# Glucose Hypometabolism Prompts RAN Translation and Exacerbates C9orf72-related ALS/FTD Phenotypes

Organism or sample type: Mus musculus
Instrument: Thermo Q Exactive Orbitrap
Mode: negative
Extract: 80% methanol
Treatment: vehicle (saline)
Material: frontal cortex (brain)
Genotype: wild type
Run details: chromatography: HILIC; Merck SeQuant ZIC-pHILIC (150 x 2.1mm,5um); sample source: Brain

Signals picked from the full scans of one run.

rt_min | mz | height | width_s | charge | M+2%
5.21 | 309.096 | 9.4e4 | 12 | 1 | -
5.21 | 173.045 | 6.7e4 | 14 | - | -
5.21 | 95.025 | 5.3e4 | 5 | - | -
5.21 | 231.135 | 5.3e4 | 6 | - | -
5.23 | 366.014 | 3.7e5 | 21 | 1 | -
5.23 | 808.268 | 3.2e5 | 18 | - | -
5.23 | 231.044 | 1.7e5 | 14 | - | -
5.23 | 123.902 | 1.4e5 | 58 | - | -
5.23 | 185.056 | 1.2e5 | 13 | - | -
5.23 | 170.997 | 1.1e5 | 31 | - | -
5.23 | 807.271 | 7.5e4 | 18 | - | -
5.23 | 350.071 | 7.2e4 | 15 | - | -
5.23 | 356.121 | 5.9e4 | 12 | - | -
5.23 | 436.195 | 5.8e4 | 20 | - | -
5.23 | 271.105 | 5.1e4 | 115 | - | -
5.23 | 325.306 | 4.3e4 | 11 | - | -
5.23 | 816.256 | 4.0e4 | 14 | - | -
5.25 | 326.126 | 3.4e5 | 18 | - | -
5.25 | 288.072 | 1.3e5 | 17 | - | -
5.25 | 326.142 | 1.2e5 | 17 | - | -
5.25 | 134.087 | 1.1e5 | 18 | - | -
5.25 | 636.163 | 1.0e5 | 21 | - | -
5.25 | 134.051 | 1.0e5 | 22 | - | -
5.25 | 555.167 | 9.1e4 | 14 | - | -
5.25 | 326.148 | 7.3e4 | 14 | - | -
5.25 | 125.900 | 5.9e4 | 6 | - | -
5.25 | 395.132 | 5.2e4 | 12 | - | -
5.25 | 165.067 | 4.8e4 | 110 | - | -
5.25 | 394.033 | 4.5e4 | 7 | - | -
5.25 | 326.922 | 4.4e4 | 11 | - | -
5.25 | 171.139 | 4.2e4 | 9 | - | -
5.25 | 238.108 | 4.1e4 | 13 | - | -
5.25 | 188.002 | 3.9e4 | 7 | - | -
5.25 | 267.108 | 3.7e4 | 9 | - | -
5.27 | 126.936 | 1.8e5 | 9 | - | -
5.27 | 134.042 | 1.7e5 | 11 | - | -
5.27 | 364.066 | 9.7e4 | 19 | - | -
5.27 | 370.074 | 9.6e4 | 23 | - | -
5.27 | 384.152 | 7.7e4 | 9 | - | -
5.27 | 615.189 | 5.8e4 | 15 | - | -
5.27 | 332.061 | 5.3e4 | 15 | - | -
5.27 | 810.274 | 3.9e4 | 9 | - | -
5.27 | 135.020 | 2.8e4 | 165 | - | -
5.29 | 191.020 | 2.7e5 | 24 | 1 | -
5.29 | 142.020 | 1.9e5 | 252 | - | -
5.29 | 113.036 | 6.1e4 | 167 | - | -
5.29 | 328.063 | 5.3e4 | 18 | - | -
5.29 | 446.069 | 3.1e4 | 12 | - | -
5.31 | 128.933 | 1.2e5 | 11 | - | -
5.31 | 105.019 | 9.1e4 | 14 | - | -
5.31 | 639.160 | 4.4e4 | 11 | - | -
5.31 | 192.066 | 2.8e4 | 10 | - | -
5.31 | 440.106 | 2.7e4 | 14 | - | -
5.33 | 257.176 | 4.9e4 | 13 | - | -
5.33 | 331.089 | 4.1e4 | 21 | - | -
5.33 | 128.030 | 3.4e4 | 27 | - | -
5.33 | 185.045 | 3.1e4 | 11 | - | -
5.33 | 118.969 | 3.0e4 | 30 | - | -
5.33 | 273.091 | 2.8e4 | 19 | - | -
5.33 | 504.221 | 2.7e4 | 20 | - | -
5.33 | 157.062 | 2.5e4 | 136 | - | -
5.35 | 391.142 | 8.8e4 | 12 | - | -
5.35 | 237.124 | 8.2e4 | 98 | - | -
5.35 | 227.140 | 3.9e4 | 12 | - | -
5.35 | 86.025 | 3.7e4 | 131 | - | -
5.35 | 134.056 | 3.6e4 | 18 | - | -
5.35 | 158.989 | 3.2e4 | 25 | - | -
5.35 | 109.029 | 3.0e4 | 46 | - | -
5.35 | 130.042 | 2.6e4 | 23 | - | -
5.35 | 141.011 | 2.4e4 | 5 | - | -
5.37 | 392.138 | 3.2e5 | 11 | 1 | -
5.37 | 430.095 | 1.4e5 | 30 | 1 | -
5.37 | 125.900 | 6.6e4 | 8 | - | -
5.37 | 134.007 | 5.9e4 | 11 | - | -
5.37 | 135.031 | 4.6e4 | 8 | - | -
5.37 | 141.056 | 2.9e4 | 11 | - | -
5.37 | 139.040 | 2.8e4 | 77 | - | -
5.37 | 134.025 | 2.6e4 | 100 | - | -
5.37 | 151.026 | 2.4e4 | 101 | - | -
5.37 | 143.991 | 2.3e4 | 33 | - | -
5.37 | 199.061 | 2.3e4 | 97 | - | -
5.39 | 112.999 | 2.3e5 | 134 | - | -
5.39 | 401.144 | 7.1e4 | 11 | 1 | -
5.39 | 151.051 | 4.2e4 | 155 | - | -
5.41 | 170.024 | 2.1e5 | 11 | - | -
5.43 | 197.043 | 2.4e5 | 15 | - | -
5.43 | 172.021 | 7.8e4 | 11 | - | -
5.43 | 281.248 | 2.3e4 | 14 | - | -
5.45 | 299.006 | 7.0e4 | 21 | - | -
5.45 | 305.023 | 6.2e4 | 44 | - | -
5.45 | 294.993 | 5.2e4 | 35 | - | -
5.45 | 448.040 | 4.5e4 | 17 | - | -
5.45 | 111.056 | 4.4e4 | 14 | - | -
5.45 | 233.972 | 3.4e4 | 12 | - | -
5.45 | 128.041 | 3.0e4 | 9 | - | -
5.45 | 238.994 | 2.5e4 | 16 | - | -
5.45 | 124.991 | 2.2e4 | 10 | - | -
5.47 | 246.981 | 6.7e4 | 33 | - | -
5.47 | 263.012 | 5.2e4 | 29 | - | -
5.47 | 218.049 | 5.1e4 | 11 | - | -
5.47 | 122.072 | 2.4e4 | 44 | - | -
5.47 | 530.043 | 2.3e4 | 15 | - | -
5.47 | 175.044 | 2.3e4 | 43 | - | -
5.49 | 168.836 | 2.6e4 | 11 | - | -
5.51 | 170.833 | 3.9e4 | 14 | - | -
5.53 | 262.955 | 2.5e4 | 25 | - | -
5.55 | 105.019 | 8.9e4 | 22 | - | -
5.55 | 119.039 | 4.1e4 | 25 | - | -
5.55 | 128.039 | 3.9e4 | 30 | - | -
5.55 | 119.030 | 3.5e4 | 30 | - | -
5.55 | 128.031 | 3.4e4 | 11 | - | -
5.55 | 141.011 | 2.7e4 | 65 | - | -
5.55 | 112.047 | 2.3e4 | 6 | - | -
5.58 | 186.113 | 6.0e4 | 14 | - | -
5.58 | 175.097 | 3.4e4 | 17 | - | -
5.60 | 286.973 | 2.4e4 | 22 | - | -
5.62 | 128.040 | 3.0e4 | 38 | - | -
5.62 | 328.984 | 2.5e4 | 23 | - | -
5.64 | 125.900 | 4.5e4 | 38 | - | -
5.64 | 112.083 | 3.0e4 | 12 | - | -
5.66 | 123.902 | 1.4e5 | 60 | - | -
5.66 | 114.936 | 9.6e4 | 33 | - | -
5.66 | 340.924 | 3.3e4 | 17 | - | -
5.66 | 201.124 | 2.4e4 | 12 | - | -
5.68 | 113.049 | 9.1e4 | 12 | - | -
5.68 | 130.033 | 2.9e4 | 12 | - | -
5.68 | 203.050 | 2.6e4 | 10 | - | -
5.70 | 174.023 | 2.1e5 | 10 | - | -
5.70 | 146.028 | 1.5e5 | 12 | - | -
5.70 | 181.009 | 8.5e4 | 25 | - | -
5.70 | 264.145 | 4.4e4 | 15 | - | -
5.70 | 142.996 | 3.0e4 | 30 | - | -
5.72 | 176.038 | 3.5e5 | 12 | - | -
5.81 | 127.040 | 1.1e5 | 30 | 1 | -
5.83 | 251.078 | 4.5e4 | 13 | - | -
5.83 | 133.050 | 3.1e4 | 14 | - | -
5.85 | 418.092 | 6.2e4 | 10 | 1 | -
5.85 | 420.108 | 2.6e4 | 9 | - | -
5.87 | 118.918 | 2.2e5 | 19 | - | -
5.89 | 243.079 | 4.6e4 | 14 | - | -
5.89 | 242.966 | 3.8e4 | 19 | - | -
5.89 | 362.987 | 3.7e4 | 13 | - | -
5.89 | 518.144 | 3.3e4 | 13 | - | -
5.92 | 243.075 | 1.2e5 | 13 | - | -
5.92 | 342.987 | 5.0e4 | 14 | - | -
5.92 | 110.036 | 4.0e4 | 148 | - | -
5.92 | 119.039 | 3.9e4 | 27 | - | -
5.92 | 423.043 | 3.0e4 | 18 | - | -
5.92 | 525.087 | 2.7e4 | 13 | - | -
5.94 | 494.121 | 2.5e5 | 10 | - | -
5.94 | 509.113 | 1.5e5 | 11 | 1 | -
5.94 | 244.059 | 1.2e5 | 14 | - | -
5.94 | 147.066 | 9.7e4 | 16 | - | -
5.94 | 531.096 | 4.5e4 | 11 | - | -
5.94 | 269.059 | 4.0e4 | 13 | - | -
5.94 | 425.013 | 3.3e4 | 19 | - | -
5.94 | 739.187 | 3.1e4 | 6 | - | -
5.94 | 128.030 | 3.1e4 | 23 | - | -
5.94 | 280.036 | 2.9e4 | 13 | - | -
5.94 | 452.134 | 2.6e4 | 6 | - | -
5.96 | 170.833 | 3.1e5 | 11 | 1 | 52
5.96 | 168.836 | 2.1e5 | 11 | - | -
5.96 | 200.056 | 1.5e5 | 14 | - | -
5.96 | 152.035 | 9.3e4 | 23 | - | -
5.96 | 341.039 | 7.9e4 | 14 | - | -
5.96 | 174.829 | 6.3e4 | 13 | - | -
5.96 | 347.047 | 6.2e4 | 18 | - | -
5.96 | 435.089 | 5.0e4 | 15 | - | -
5.96 | 289.067 | 5.0e4 | 10 | - | -
5.96 | 454.150 | 4.7e4 | 13 | - | -
5.96 | 443.075 | 4.2e4 | 13 | - | -
5.96 | 775.165 | 2.7e4 | 10 | - | -
5.96 | 607.090 | 2.5e4 | 11 | - | -
5.98 | 407.068 | 1.7e5 | 18 | 1 | -
5.98 | 591.117 | 8.6e4 | 14 | 1 | -
5.98 | 429.050 | 4.8e4 | 19 | - | -
5.98 | 385.086 | 4.5e4 | 16 | - | -
5.98 | 301.021 | 3.9e4 | 14 | - | -
5.98 | 187.109 | 3.6e4 | 20 | - | -
5.98 | 673.120 | 3.3e4 | 13 | - | -
5.98 | 413.167 | 3.2e4 | 15 | - | -
5.98 | 401.051 | 3.1e4 | 13 | - | -
5.98 | 372.104 | 2.8e4 | 14 | - | -
5.98 | 139.051 | 2.7e4 | 151 | - | -
6.00 | 360.998 | 7.4e4 | 15 | - | -
6.00 | 343.095 | 3.6e4 | 10 | - | -
6.02 | 128.040 | 3.4e4 | 32 | - | -
6.02 | 182.046 | 2.9e4 | 35 | - | -
6.02 | 141.023 | 2.3e4 | 16 | - | -
6.06 | 378.061 | 1.8e5 | 10 | 1 | -
6.06 | 245.077 | 1.0e5 | 14 | - | -
6.06 | 138.056 | 5.2e4 | 15 | - | -
6.08 | 137.035 | 1.7e5 | 27 | 1 | -
6.08 | 401.082 | 6.7e4 | 10 | - | -
6.08 | 483.086 | 5.8e4 | 9 | 1 | -
6.08 | 125.900 | 5.5e4 | 14 | - | -
6.08 | 305.099 | 5.3e4 | 11 | - | -
6.08 | 195.087 | 3.4e4 | 14 | - | -
6.11 | 191.073 | 1.5e5 | 10 | - | -
6.11 | 397.055 | 5.9e4 | 10 | - | -
